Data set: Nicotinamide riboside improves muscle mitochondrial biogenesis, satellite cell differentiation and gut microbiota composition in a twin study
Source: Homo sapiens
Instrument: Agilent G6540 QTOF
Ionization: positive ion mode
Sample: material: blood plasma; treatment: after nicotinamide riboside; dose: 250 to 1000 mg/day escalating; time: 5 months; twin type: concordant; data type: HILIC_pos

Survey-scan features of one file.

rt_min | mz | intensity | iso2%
3.54 | 145.097 | 5.8e2 | -
3.54 | 694.372 | 5.2e2 | -
3.54 | 1012.068 | 4.9e2 | -
3.54 | 922.362 | 4.7e2 | -
3.54 | 462.321 | 4.4e2 | -
3.54 | 784.282 | 4.1e2 | -
3.55 | 264.756 | 1.5e3 | -
3.55 | 283.007 | 1.5e3 | -
3.55 | 758.571 | 8.3e2 | -
3.55 | 366.373 | 7.9e2 | -
3.55 | 1008.076 | 7.8e2 | -
3.55 | 1006.076 | 7.0e2 | -
3.55 | 333.301 | 6.6e2 | -
3.55 | 243.133 | 5.8e2 | -
3.55 | 363.310 | 5.5e2 | -
3.55 | 618.443 | 5.2e2 | -
3.55 | 435.179 | 4.9e2 | -
3.55 | 180.102 | 4.7e2 | -
3.55 | 524.372 | 4.6e2 | -
3.55 | 966.218 | 4.5e2 | -
3.55 | 522.354 | 4.4e2 | -
3.55 | 213.197 | 4.2e2 | -
3.55 | 191.073 | 3.9e2 | -
3.55 | 297.244 | 3.9e2 | -
3.56 | 337.143 | 1.7e3 | -
3.56 | 376.298 | 1.6e3 | -
3.56 | 285.006 | 1.6e3 | -
3.56 | 470.578 | 8.9e2 | -
3.56 | 408.180 | 8.6e2 | -
3.56 | 146.081 | 8.6e2 | -
3.56 | 203.065 | 7.6e2 | -
3.56 | 990.100 | 7.6e2 | -
3.56 | 269.978 | 6.8e2 | -
3.56 | 1010.077 | 6.5e2 | -
3.56 | 239.081 | 6.5e2 | -
3.56 | 219.068 | 6.1e2 | -
3.56 | 417.167 | 5.7e2 | -
3.56 | 299.140 | 5.2e2 | -
3.56 | 546.509 | 5.1e2 | -
3.56 | 184.048 | 4.9e2 | -
